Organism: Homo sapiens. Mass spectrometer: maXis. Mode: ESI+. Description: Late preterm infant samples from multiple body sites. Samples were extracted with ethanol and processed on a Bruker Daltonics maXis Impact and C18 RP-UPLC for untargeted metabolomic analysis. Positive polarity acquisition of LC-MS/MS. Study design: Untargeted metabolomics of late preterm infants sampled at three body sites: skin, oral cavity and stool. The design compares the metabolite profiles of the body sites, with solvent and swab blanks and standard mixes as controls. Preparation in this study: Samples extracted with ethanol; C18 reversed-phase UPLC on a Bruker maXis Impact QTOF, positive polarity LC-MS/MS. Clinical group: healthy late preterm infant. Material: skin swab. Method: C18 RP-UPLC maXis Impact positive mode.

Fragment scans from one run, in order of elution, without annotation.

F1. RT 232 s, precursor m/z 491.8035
|| m/z || relative abundance ||
|| 87.0462 || 20 ||
|| 89.0627 || 75 ||
|| 133.0885 || 100 ||
|| 134.0919 || 18 ||
|| 144.0801 || 23 ||
|| 177.1162 || 63 ||
|| 218.1067 || 16 ||
|| 233.0806 || 18 ||
|| 267.1585 || 14 ||
|| 469.2597 || 19 ||

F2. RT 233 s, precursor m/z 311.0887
|| m/z || relative abundance ||
|| 92.0523 || 18 ||
|| 105.0369 || 9 ||
|| 108.0474 || 38 ||
|| 149.0635 || 21 ||
|| 154.0646 || 9 ||
|| 155.0730 || 9 ||
|| 156.0150 || 36 ||
|| 156.0804 || 100 ||
|| 245.1099 || 11 ||
|| 311.0880 || 16 ||

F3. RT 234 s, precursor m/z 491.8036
|| m/z || relative abundance ||
|| 89.0624 || 44 ||
|| 102.0712 || 25 ||
|| 133.0895 || 100 ||
|| 144.0846 || 14 ||
|| 149.0645 || 12 ||
|| 155.1072 || 15 ||
|| 177.1177 || 40 ||
|| 221.1456 || 14 ||
|| 279.1594 || 13 ||
|| 285.0685 || 15 ||

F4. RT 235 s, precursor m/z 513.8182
|| m/z || relative abundance ||
|| 89.0626 || 72 ||
|| 124.0834 || 18 ||
|| 133.0894 || 100 ||
|| 144.0804 || 26 ||
|| 149.0623 || 22 ||
|| 177.1169 || 46 ||
|| 193.1650 || 16 ||
|| 233.0786 || 20 ||
|| 277.1072 || 17 ||
|| 305.1450 || 24 ||

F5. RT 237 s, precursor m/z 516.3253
|| m/z || relative abundance ||
|| 89.0628 || 64 ||
|| 124.0841 || 33 ||
|| 133.0894 || 100 ||
|| 144.0805 || 20 ||
|| 177.1185 || 29 ||
|| 193.1640 || 26 ||
|| 211.1766 || 40 ||
|| 305.1424 || 34 ||
|| 513.2851 || 30 ||
|| 514.2946 || 21 ||

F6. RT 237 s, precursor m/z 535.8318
|| m/z || relative abundance ||
|| 89.0624 || 71 ||
|| 133.0894 || 100 ||
|| 134.0935 || 13 ||
|| 144.0806 || 42 ||
|| 151.0445 || 14 ||
|| 155.1041 || 20 ||
|| 166.0922 || 25 ||
|| 177.1153 || 66 ||
|| 221.1462 || 16 ||
|| 325.1439 || 13 ||

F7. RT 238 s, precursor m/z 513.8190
|| m/z || relative abundance ||
|| 80.0586 || 40 ||
|| 89.0623 || 54 ||
|| 102.0695 || 42 ||
|| 133.0900 || 100 ||
|| 144.0823 || 41 ||
|| 149.0631 || 45 ||
|| 177.1157 || 55 ||
|| 181.0578 || 47 ||
|| 233.0821 || 35 ||
|| 305.1421 || 73 ||

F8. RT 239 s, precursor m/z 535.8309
|| m/z || relative abundance ||
|| 87.0458 || 16 ||
|| 89.0634 || 52 ||
|| 124.0851 || 24 ||
|| 133.0894 || 100 ||
|| 151.0405 || 14 ||
|| 177.1161 || 37 ||
|| 221.1488 || 21 ||
|| 277.1101 || 15 ||
|| 325.1350 || 17 ||
|| 337.1175 || 28 ||

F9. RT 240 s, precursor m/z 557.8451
|| m/z || relative abundance ||
|| 89.0630 || 61 ||
|| 102.0692 || 17 ||
|| 133.0899 || 100 ||
|| 144.0801 || 25 ||
|| 166.0938 || 16 ||
|| 177.1171 || 44 ||
|| 221.1457 || 12 ||
|| 259.0936 || 17 ||
|| 277.1022 || 19 ||
|| 337.1132 || 15 ||

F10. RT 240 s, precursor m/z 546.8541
|| m/z || relative abundance ||
|| 89.0620 || 6 ||
|| 133.0891 || 9 ||
|| 177.1161 || 4 ||
|| 181.0549 || 2 ||
|| 233.0852 || 14 ||
|| 337.1131 || 100 ||
|| 338.1167 || 21 ||
|| 544.3086 || 2 ||
|| 544.8120 || 2 ||
|| 545.2990 || 3 ||

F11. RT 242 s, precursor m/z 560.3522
|| m/z || relative abundance ||
|| 80.0582 || 30 ||
|| 89.0631 || 45 ||
|| 102.0705 || 18 ||
|| 124.0860 || 12 ||
|| 133.0901 || 66 ||
|| 177.1180 || 42 ||
|| 249.1512 || 13 ||
|| 337.1126 || 100 ||
|| 557.3197 || 16 ||
|| 557.8204 || 14 ||

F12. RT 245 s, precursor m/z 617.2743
|| m/z || relative abundance ||
|| 133.0901 || 5 ||
|| 393.9825 || 8 ||
|| 413.9893 || 6 ||
|| 415.9861 || 6 ||
|| 456.0055 || 8 ||
|| 476.0072 || 7 ||
|| 478.0022 || 17 ||
|| 540.0215 || 48 ||
|| 558.0324 || 17 ||
|| 617.2734 || 100 ||

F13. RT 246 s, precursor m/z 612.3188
|| m/z || relative abundance ||
|| 89.0632 || 51 ||
|| 107.0524 || 57 ||
|| 133.0533 || 47 ||
|| 133.0902 || 90 ||
|| 147.0865 || 19 ||
|| 177.1172 || 46 ||
|| 189.1329 || 27 ||
|| 283.1755 || 100 ||
|| 307.1772 || 30 ||
|| 317.1197 || 24 ||

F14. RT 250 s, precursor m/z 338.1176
|| m/z || relative abundance ||
|| 107.0547 || 26 ||
|| 149.0616 || 28 ||
|| 179.0077 || 28 ||
|| 197.0210 || 30 ||
|| 215.0230 || 47 ||
|| 335.2005 || 27 ||
|| 336.1953 || 36 ||
|| 338.1158 || 100 ||

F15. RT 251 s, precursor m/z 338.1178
|| m/z || relative abundance ||
|| 105.0366 || 40 ||
|| 147.1218 || 21 ||
|| 149.0636 || 26 ||
|| 197.0183 || 23 ||
|| 215.0294 || 59 ||
|| 336.1938 || 56 ||
|| 338.1177 || 100 ||

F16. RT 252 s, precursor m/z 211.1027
|| m/z || relative abundance ||
|| 95.0530 || 14 ||
|| 105.0372 || 100 ||
|| 106.0418 || 10 ||
|| 149.0633 || 57 ||
|| 150.0688 || 5 ||

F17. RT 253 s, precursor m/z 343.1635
|| m/z || relative abundance ||
|| 95.0875 || 6 ||
|| 105.0376 || 100 ||
|| 106.0407 || 12 ||
|| 119.0905 || 6 ||
|| 145.0704 || 11 ||
|| 149.0637 || 19 ||
|| 163.0465 || 6 ||
|| 163.0796 || 95 ||
|| 164.0846 || 14 ||
|| 181.0555 || 14 ||

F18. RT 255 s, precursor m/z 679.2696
|| m/z || relative abundance ||
|| 335.1939 || 8 ||
|| 337.1144 || 51 ||
|| 338.1153 || 9 ||
|| 365.1460 || 100 ||
|| 365.2003 || 5 ||
|| 366.1491 || 17 ||
|| 366.2063 || 3 ||
|| 367.1535 || 3 ||
|| 679.2606 || 8 ||

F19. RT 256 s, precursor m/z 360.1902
|| m/z || relative abundance ||
|| 105.0366 || 63 ||
|| 106.0390 || 6 ||
|| 147.1246 || 6 ||
|| 155.1122 || 6 ||
|| 163.0796 || 100 ||
|| 164.0814 || 16 ||
|| 307.2046 || 5 ||
|| 329.1079 || 7 ||

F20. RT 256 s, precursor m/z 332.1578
|| m/z || relative abundance ||
|| 105.0366 || 21 ||
|| 149.0637 || 100 ||
|| 150.0673 || 7 ||
|| 209.1251 || 4 ||

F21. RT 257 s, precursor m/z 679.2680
|| m/z || relative abundance ||
|| 335.1879 || 4 ||
|| 337.1140 || 41 ||
|| 337.2052 || 2 ||
|| 338.1173 || 13 ||
|| 363.1947 || 2 ||
|| 363.2350 || 2 ||
|| 365.1456 || 100 ||
|| 366.1481 || 17 ||
|| 367.1571 || 4 ||
|| 679.2617 || 2 ||

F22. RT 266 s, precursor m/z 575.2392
|| m/z || relative abundance ||
|| 261.1156 || 31 ||
|| 262.1200 || 3 ||
|| 335.1973 || 2 ||
|| 337.1132 || 100 ||
|| 338.1171 || 18 ||
|| 365.1447 || 4 ||

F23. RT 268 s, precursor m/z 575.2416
|| m/z || relative abundance ||
|| 261.1160 || 33 ||
|| 262.1179 || 3 ||
|| 335.1926 || 2 ||
|| 337.1139 || 100 ||
|| 338.1163 || 18 ||
|| 339.1179 || 2 ||
|| 365.1480 || 8 ||

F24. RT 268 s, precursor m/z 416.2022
|| m/z || relative abundance ||
|| 89.0629 || 7 ||
|| 99.0472 || 7 ||
|| 105.0347 || 15 ||
|| 145.0576 || 3 ||
|| 149.0638 || 100 ||
|| 150.0665 || 14 ||
|| 167.0772 || 5 ||
|| 181.0531 || 8 ||
|| 193.0891 || 8 ||
|| 337.1448 || 4 ||

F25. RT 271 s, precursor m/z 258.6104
|| m/z || relative abundance ||
|| 95.0519 || 5 ||
|| 105.0373 || 100 ||
|| 106.0403 || 12 ||
|| 160.9952 || 9 ||
|| 163.0799 || 42 ||
|| 179.0070 || 19 ||
|| 197.0177 || 30 ||
|| 215.0278 || 54 ||
|| 216.0341 || 6 ||
|| 233.0402 || 5 ||

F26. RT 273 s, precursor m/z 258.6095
|| m/z || relative abundance ||
|| 105.0369 || 100 ||
|| 106.0390 || 6 ||
|| 160.9943 || 11 ||
|| 163.0806 || 43 ||
|| 164.0847 || 5 ||
|| 179.0044 || 14 ||
|| 197.0178 || 27 ||
|| 211.0318 || 4 ||
|| 215.0286 || 46 ||
|| 216.0317 || 4 ||

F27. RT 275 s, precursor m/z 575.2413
|| m/z || relative abundance ||
|| 261.1162 || 43 ||
|| 262.1201 || 7 ||
|| 337.1136 || 100 ||
|| 338.1165 || 20 ||
|| 339.1187 || 2 ||

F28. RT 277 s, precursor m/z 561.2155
|| m/z || relative abundance ||
|| 179.0072 || 11 ||
|| 197.0168 || 23 ||
|| 215.0293 || 36 ||
|| 261.1166 || 11 ||
|| 295.0936 || 45 ||
|| 313.1038 || 58 ||
|| 314.1092 || 12 ||
|| 323.0886 || 100 ||
|| 324.0916 || 12 ||
|| 341.0994 || 85 ||

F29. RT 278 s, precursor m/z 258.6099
|| m/z || relative abundance ||
|| 105.0366 || 100 ||
|| 106.0398 || 9 ||
|| 160.9948 || 13 ||
|| 163.0804 || 39 ||
|| 164.0840 || 8 ||
|| 179.0062 || 38 ||
|| 197.0181 || 64 ||
|| 198.0210 || 6 ||
|| 215.0282 || 97 ||
|| 216.0313 || 11 ||

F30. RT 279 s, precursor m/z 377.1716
|| m/z || relative abundance ||
|| 105.0373 || 34 ||
|| 179.0048 || 28 ||
|| 191.0630 || 17 ||
|| 197.0172 || 51 ||
|| 197.0871 || 31 ||
|| 215.0272 || 55 ||
|| 258.1084 || 100 ||
|| 277.0838 || 14 ||
|| 295.0924 || 40 ||
|| 313.1016 || 33 ||
